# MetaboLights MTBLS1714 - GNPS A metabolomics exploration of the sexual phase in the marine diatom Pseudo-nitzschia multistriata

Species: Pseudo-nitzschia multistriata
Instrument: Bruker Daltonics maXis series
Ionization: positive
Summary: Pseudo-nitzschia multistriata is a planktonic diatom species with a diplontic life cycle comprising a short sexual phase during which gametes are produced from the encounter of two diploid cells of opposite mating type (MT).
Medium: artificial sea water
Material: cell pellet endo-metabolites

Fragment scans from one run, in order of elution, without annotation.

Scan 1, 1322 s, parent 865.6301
STRONG, > 25 %: 865.6327. WEAK, ≤ 25 %: 611.4055.

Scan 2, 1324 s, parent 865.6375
STRONG, > 25 %: 865.6334. WEAK, ≤ 25 %: 460.2261,611.4081.

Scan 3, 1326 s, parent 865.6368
STRONG, > 25 %: 865.6318. WEAK, ≤ 25 %: 460.2268,593.2783.

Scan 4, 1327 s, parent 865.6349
STRONG, > 25 %: 865.6333. WEAK, ≤ 25 %: 460.2244,593.2775,611.4072.

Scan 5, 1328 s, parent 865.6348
STRONG, > 25 %: 865.6339. WEAK, ≤ 25 %: 563.4100.

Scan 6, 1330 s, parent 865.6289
STRONG, > 25 %: 865.6326. WEAK, ≤ 25 %: 91.0547,533.2568,593.2773.

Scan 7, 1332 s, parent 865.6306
STRONG, > 25 %: 865.6336. WEAK, ≤ 25 %: 563.4061,611.4063.

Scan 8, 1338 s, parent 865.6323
STRONG, > 25 %: 865.6320. WEAK, ≤ 25 %: 105.0706,460.2266,593.2757,611.4074.

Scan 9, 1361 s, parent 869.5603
STRONG, > 25 %: 487.2503,593.2770,869.5596. WEAK, ≤ 25 %: 433.2392,444.2315,445.2030,445.2385,459.2184,459.2549,460.2257,461.2325,472.2268,473.2343,474.2402,488.2535,489.2289,531.2399,532.2454,533.2546,591.2615,592.2671,594.2800.

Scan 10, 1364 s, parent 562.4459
STRONG, > 25 %: 562.4450. WEAK, ≤ 25 %: 320.2202.

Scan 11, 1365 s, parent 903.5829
STRONG, > 25 %: 420.2316,421.2388,451.2140,465.2294,503.2455,537.2512,538.2565,625.2669,626.2700,885.5548,886.5580. WEAK, ≤ 25 %: 405.2085,452.2179,466.2339,478.2373,488.2214,493.2610,504.2490,521.2564,523.2354,565.2465,607.2565.

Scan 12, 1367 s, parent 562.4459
STRONG, > 25 %: 562.4454. WEAK, ≤ 25 %: 561.3978,561.5233,562.4017.

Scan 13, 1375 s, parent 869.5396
STRONG, > 25 %: 473.2347,487.2508,488.2541,591.2618. WEAK, ≤ 25 %: 429.2089,430.2150,444.2321,445.2388,446.2441,458.2473,459.2191,459.2557,460.2243,460.2593,472.2269,474.2408,475.2471,489.2298,503.2458,531.2404,532.2457,592.2651.

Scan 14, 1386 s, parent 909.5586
STRONG, > 25 %: 631.2547,909.5524. WEAK, ≤ 25 %: 90.9768,226.9527,362.9273,430.9158,484.1885,499.2137,508.1884,522.2051,523.2074,537.2281,538.2301,555.2380,556.2428,581.2176,582.2195,587.2656,613.2439,614.2466,632.2576,633.2606.

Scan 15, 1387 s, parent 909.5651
STRONG, > 25 %: 631.2541,909.5524. WEAK, ≤ 25 %: 90.9771,226.9513,362.9275,430.9158,498.2046,508.1874,522.2036,523.2087,537.2278,538.2300,555.2373,556.2407,581.2167,582.2170,587.2650,588.2657,613.2427,614.2464,632.2574,633.2610.

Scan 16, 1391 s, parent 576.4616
STRONG, > 25 %: 575.4147,576.4611. WEAK, ≤ 25 %: 576.4183.

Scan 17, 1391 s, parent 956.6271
STRONG, > 25 %: 591.2613,592.2643,869.5576,956.6272. WEAK, ≤ 25 %: 444.2305,457.2401,458.2450,459.2524,460.2236,461.2307,472.2264,485.2331,486.2055,487.2121,487.2476,503.2445,504.2469,515.2433,531.2373,593.2682,870.5633,871.5654.

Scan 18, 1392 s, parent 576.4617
STRONG, > 25 %: 576.4608. WEAK, ≤ 25 %: 334.2363.

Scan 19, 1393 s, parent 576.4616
STRONG, > 25 %: 576.4614. WEAK, ≤ 25 %: 575.4150,576.4151.

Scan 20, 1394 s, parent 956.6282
STRONG, > 25 %: 591.2614,592.2639,869.5583,956.6276. WEAK, ≤ 25 %: 429.2079,430.2150,444.2306,457.2376,458.2459,459.2192,459.2561,460.2253,461.2318,472.2253,485.2331,487.2125,500.2212,503.2451,515.2429,531.2411,593.2680,870.5634.

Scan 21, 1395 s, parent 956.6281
STRONG, > 25 %: 591.2616,592.2648,869.5594,956.6257. WEAK, ≤ 25 %: 430.2153,444.2306,457.2397,458.2437,459.2184,459.2530,460.2266,472.2261,485.2341,486.2069,486.2406,487.2103,500.2207,503.2454,504.2479,515.2460,531.2394,870.5646.

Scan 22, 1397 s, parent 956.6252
STRONG, > 25 %: 591.2611,592.2641,869.5592,956.6274. WEAK, ≤ 25 %: 430.2144,444.2310,457.2394,458.2433,459.2179,460.2229,472.2251,485.2344,486.2380,487.2112,500.2209,503.2453,504.2484,515.2458,531.2408,559.2335,593.2671,870.5623.

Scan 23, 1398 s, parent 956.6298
STRONG, > 25 %: 591.2614,592.2642,869.5590,956.6273. WEAK, ≤ 25 %: 430.2162,444.2315,457.2390,458.2444,459.2182,459.2529,460.2232,461.2336,485.2355,486.2062,487.2480,500.2208,503.2445,504.2480,515.2441,531.2403,559.2339,870.5629.

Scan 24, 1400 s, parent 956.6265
STRONG, > 25 %: 591.2611,592.2637,869.5583,956.6263. WEAK, ≤ 25 %: 430.2158,444.2302,457.2386,458.2421,459.2181,460.2243,461.2316,485.2332,486.2049,486.2383,487.2480,500.2212,503.2446,504.2488,515.2433,531.2396,593.2676,870.5617.

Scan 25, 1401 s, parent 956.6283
STRONG, > 25 %: 591.2613,592.2650,869.5583,956.6271. WEAK, ≤ 25 %: 429.2068,430.2153,444.2308,457.2384,458.2458,459.2169,459.2534,460.2243,485.2343,486.2048,486.2375,487.2117,503.2443,515.2448,531.2393,559.2341,593.2672,870.5621.

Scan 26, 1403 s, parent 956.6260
STRONG, > 25 %: 591.2606,592.2639,869.5587,956.6263. WEAK, ≤ 25 %: 429.2068,430.2156,444.2304,457.2397,458.2446,459.2177,460.2250,485.2343,486.2057,486.2388,487.2123,487.2478,503.2445,504.2491,515.2447,531.2395,559.2352,870.5639.

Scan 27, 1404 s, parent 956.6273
STRONG, > 25 %: 591.2609,592.2639,869.5591,956.6266. WEAK, ≤ 25 %: 430.2144,444.2307,457.2392,458.2461,459.2182,460.2248,461.2334,485.2336,486.2052,486.2386,487.2107,500.2206,503.2440,504.2486,515.2434,531.2396,593.2692,870.5618.

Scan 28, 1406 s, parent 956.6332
STRONG, > 25 %: 591.2614,592.2645,869.5587,956.6281. WEAK, ≤ 25 %: 429.2094,430.2156,444.2310,457.2397,458.2454,459.2173,460.2258,472.2262,485.2344,486.2052,486.2381,503.2452,504.2489,515.2452,531.2405,593.2680,870.5628,871.5641.

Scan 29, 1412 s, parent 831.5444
STRONG, > 25 %: 831.5440. WEAK, ≤ 25 %: 417.2064,431.1874,432.1940,432.2312,433.2383,434.2444,445.2022,445.2374,446.2090,447.2187,459.2181,460.2261,461.2335,462.2373,473.2343,505.2241,533.2563.

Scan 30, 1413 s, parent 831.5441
STRONG, > 25 %: 831.5443. WEAK, ≤ 25 %: 417.2074,431.1868,431.2234,432.1941,433.2391,434.2445,445.2039,445.2388,446.2100,447.2181,459.2198,460.2261,461.2325,462.2383,473.2326,505.2250,533.2552.

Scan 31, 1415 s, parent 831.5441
STRONG, > 25 %: 831.5428. WEAK, ≤ 25 %: 403.1928,417.2069,419.2249,431.1882,431.2235,432.1926,433.2388,434.2435,445.2038,445.2398,446.2088,447.2192,448.2225,459.2188,460.2256,461.2317,462.2387,473.2359,474.2413,505.2270,533.2553.

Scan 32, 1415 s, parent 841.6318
STRONG, > 25 %: 841.6334. WEAK, ≤ 25 %: 587.4080.

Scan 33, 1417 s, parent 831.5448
STRONG, > 25 %: 831.5437. WEAK, ≤ 25 %: 405.2063,417.2071,431.1873,431.2230,432.1922,432.2337,433.2392,434.2440,445.2036,446.2087,447.2169,459.2187,460.2266,461.2339,462.2366,473.2355,474.2416,505.2246,533.2557.

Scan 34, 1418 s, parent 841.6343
STRONG, > 25 %: 841.6335. WEAK, ≤ 25 %: 563.4069.

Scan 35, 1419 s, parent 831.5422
STRONG, > 25 %: 831.5446. WEAK, ≤ 25 %: 417.2102,418.2132,419.2231,431.1867,432.1924,432.2289,433.2029,433.2405,434.2455,445.2044,445.2405,446.2101,447.2196,459.2189,460.2250,461.2336,462.2386,473.2353,474.2412,505.2246,533.2563.

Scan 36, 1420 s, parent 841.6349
STRONG, > 25 %: 841.6342. WEAK, ≤ 25 %: 587.4085.

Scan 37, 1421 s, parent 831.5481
STRONG, > 25 %: 831.5435. WEAK, ≤ 25 %: 403.1928,417.2076,431.1881,432.1914,432.2274,433.2392,434.2424,445.2036,446.2093,447.2180,459.2190,460.2260,461.2330,462.2371,473.2350,505.2237,533.2571.

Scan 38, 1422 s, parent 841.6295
STRONG, > 25 %: 841.6331. WEAK, ≤ 25 %: 563.4102,587.4078,593.4548.

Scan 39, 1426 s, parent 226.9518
STRONG, > 25 %: 90.9768. WEAK, ≤ 25 %: 62.9289,162.9933,172.9890.

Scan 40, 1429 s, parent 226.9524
STRONG, > 25 %: 90.9771. WEAK, ≤ 25 %: 62.9288,162.9928,164.9911,172.9882.

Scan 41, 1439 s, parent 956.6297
STRONG, > 25 %: 591.2621,592.2643,678.3319,956.6279. WEAK, ≤ 25 %: 444.2311,445.2375,457.2394,458.2457,459.2186,460.2267,461.2341,485.2348,486.2392,487.2118,488.2181,503.2455,515.2448,531.2393,560.2425,679.3343,869.5587,870.5629.

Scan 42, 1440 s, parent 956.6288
STRONG, > 25 %: 591.2620,592.2654,678.3302,956.6287. WEAK, ≤ 25 %: 430.2173,444.2313,457.2396,458.2448,460.2245,461.2321,485.2334,486.2043,486.2383,487.2137,488.2177,503.2450,515.2443,531.2399,560.2405,679.3340,869.5590,870.5624.

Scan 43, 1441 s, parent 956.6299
STRONG, > 25 %: 460.2266,591.2613,678.3306,956.6280. WEAK, ≤ 25 %: 430.2152,444.2316,457.2392,458.2435,459.2194,461.2327,485.2340,486.2390,487.2133,487.2472,488.2193,503.2446,515.2452,531.2386,592.2653,679.3340,869.5598,870.5643.

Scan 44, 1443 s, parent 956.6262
STRONG, > 25 %: 591.2614,592.2643,678.3292,956.6284. WEAK, ≤ 25 %: 430.2152,444.2311,457.2393,458.2444,459.2185,460.2264,461.2310,485.2339,486.2048,486.2390,487.2139,487.2499,503.2444,515.2444,531.2393,679.3325,869.5590,870.5627.

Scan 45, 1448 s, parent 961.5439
STRONG, > 25 %: 510.2035,539.2430,893.5576,894.5603,915.5386. WEAK, ≤ 25 %: 511.2082,524.2195,525.2228,540.2457,541.2502,561.2266,605.2142,615.2587,616.2612,619.2316,895.5640,916.5417,917.5453.

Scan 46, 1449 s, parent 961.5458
STRONG, > 25 %: 510.2042,539.2428,615.2593,893.5583,894.5607,915.5376. WEAK, ≤ 25 %: 511.2071,523.2094,524.2200,538.2351,540.2462,541.2489,561.2230,605.2135,616.2609,619.2302,637.2365,895.5629,916.5423,917.5431.

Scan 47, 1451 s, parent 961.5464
STRONG, > 25 %: 510.2043,539.2430,540.2463,615.2590,893.5571,894.5610,915.5400. WEAK, ≤ 25 %: 509.1972,511.2085,524.2188,525.2227,538.2343,541.2501,561.2245,605.2151,616.2625,619.2296,895.5626,916.5411,917.5466.

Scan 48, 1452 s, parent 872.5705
STRONG, > 25 %: 431.1881,433.2398,445.2039,446.2100,447.2182,459.2195,460.2265,461.2335,505.2250,533.2567,534.2601,593.2780,594.2813,872.5798. WEAK, ≤ 25 %: 432.1935,434.2450,448.2230,462.2377,473.2350,506.2283,592.2707,870.5688.

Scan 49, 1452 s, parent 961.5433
STRONG, > 25 %: 510.2042,539.2435,615.2593,893.5578,894.5612,915.5388. WEAK, ≤ 25 %: 511.2077,512.2137,523.2119,524.2200,525.2222,540.2463,541.2482,561.2264,562.2310,605.2164,616.2627,619.2294,895.5637,916.5446,917.5481.

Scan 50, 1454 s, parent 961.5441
STRONG, > 25 %: 510.2042,539.2428,540.2445,615.2598,893.5577,894.5613,915.5403. WEAK, ≤ 25 %: 509.1946,511.2057,524.2195,525.2220,538.2343,541.2468,561.2238,605.2155,616.2616,619.2291,895.5613,916.5421.

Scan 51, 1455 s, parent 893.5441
STRONG, > 25 %: 510.2028,539.2422,540.2453,615.2584,893.5555. WEAK, ≤ 25 %: 495.1794,509.1950,511.2064,523.2104,524.2184,525.2217,538.2335,541.2472,583.2310,614.2516,616.2607,617.2640.

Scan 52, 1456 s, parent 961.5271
STRONG, > 25 %: 510.2028,539.2427,893.5564,894.5599,915.5388. WEAK, ≤ 25 %: 509.1965,511.2046,524.2182,525.2216,540.2456,561.2263,605.2148,615.2601,616.2629,619.2319,895.5649,916.5391,917.5402.

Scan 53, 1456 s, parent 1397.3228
STRONG, > 25 %: 539.2425,540.2463,893.5582. WEAK, ≤ 25 %: 541.2480,561.2248,562.2298,894.5571,895.5625,915.5385,916.5406,961.5463.

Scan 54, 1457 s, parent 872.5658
STRONG, > 25 %: 431.1873,433.2393,445.2030,446.2094,447.2176,459.2188,460.2257,461.2327,505.2243,533.2559,534.2592,592.2693,593.2769,594.2803,872.5782. WEAK, ≤ 25 %: 432.1930,434.2448,448.2223,462.2370,473.2343,506.2275,870.5669.

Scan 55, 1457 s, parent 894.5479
STRONG, > 25 %: 539.2427,540.2457,615.2584,894.5603. WEAK, ≤ 25 %: 495.1802,509.1954,510.2031,511.2065,523.2119,524.2186,525.2211,538.2339,541.2479,583.2328,614.2508,616.2609,617.2646.

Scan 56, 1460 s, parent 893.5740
STRONG, > 25 %: 539.2430,540.2460,615.2589. WEAK, ≤ 25 %: 495.1799,509.1950,510.2039,511.2074,523.2112,524.2192,525.2227,538.2351,541.2493,583.2325,614.2509,616.2620,617.2656.

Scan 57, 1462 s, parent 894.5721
STRONG, > 25 %: 539.2432,540.2466,615.2592,894.5610. WEAK, ≤ 25 %: 495.1811,509.1963,510.2033,511.2071,523.2123,524.2192,525.2233,538.2351,541.2497,583.2327,614.2515,616.2625,617.2660.

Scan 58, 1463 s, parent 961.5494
STRONG, > 25 %: 510.2044,539.2428,540.2468,893.5579,894.5617,915.5397. WEAK, ≤ 25 %: 511.2087,524.2200,525.2242,541.2505,561.2249,605.2177,615.2592,616.2650,619.2327,895.5627,916.5419,917.5474.

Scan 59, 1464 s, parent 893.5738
STRONG, > 25 %: 539.2432,540.2465,615.2596. WEAK, ≤ 25 %: 495.1805,509.1960,510.2043,511.2075,512.2117,523.2119,524.2194,525.2228,538.2348,541.2496,583.2338,614.2513,616.2626,617.2661.

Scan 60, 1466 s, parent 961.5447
STRONG, > 25 %: 510.2031,539.2424,893.5576,894.5607,915.5406. WEAK, ≤ 25 %: 495.1823,511.2075,523.2115,524.2195,525.2233,538.2343,540.2463,560.2170,561.2247,605.2132,606.2182,615.2592,616.2621,619.2319,895.5640,916.5441,917.5460.

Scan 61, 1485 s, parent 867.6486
STRONG, > 25 %: 433.2397,445.2032,459.2191,460.2266,461.2345,505.2244,533.2558,593.2773. WEAK, ≤ 25 %: 417.2096,431.1880,431.2239,432.1943,432.2313,434.2468,446.2105,447.2191,473.2344,491.2457,519.2397,592.2690,594.2806,867.6506.

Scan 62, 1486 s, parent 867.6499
STRONG, > 25 %: 433.2394,445.2030,459.2189,460.2266,461.2342,505.2243,533.2556,593.2769. WEAK, ≤ 25 %: 417.2080,431.1871,432.1948,432.2312,434.2464,445.2394,446.2108,447.2185,473.2341,519.2392,534.2590,592.2690,594.2807,867.6487.

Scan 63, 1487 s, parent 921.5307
STRONG, > 25 %: 625.2223,626.2274,627.2219,643.2345. WEAK, ≤ 25 %: 464.1759,475.2129,494.1841,507.1590,509.1744,519.1954,522.1814,523.1879,537.2067,538.2102,565.2006,628.2235,644.2372,645.2321,903.5184,904.5201,905.5169,921.5320.
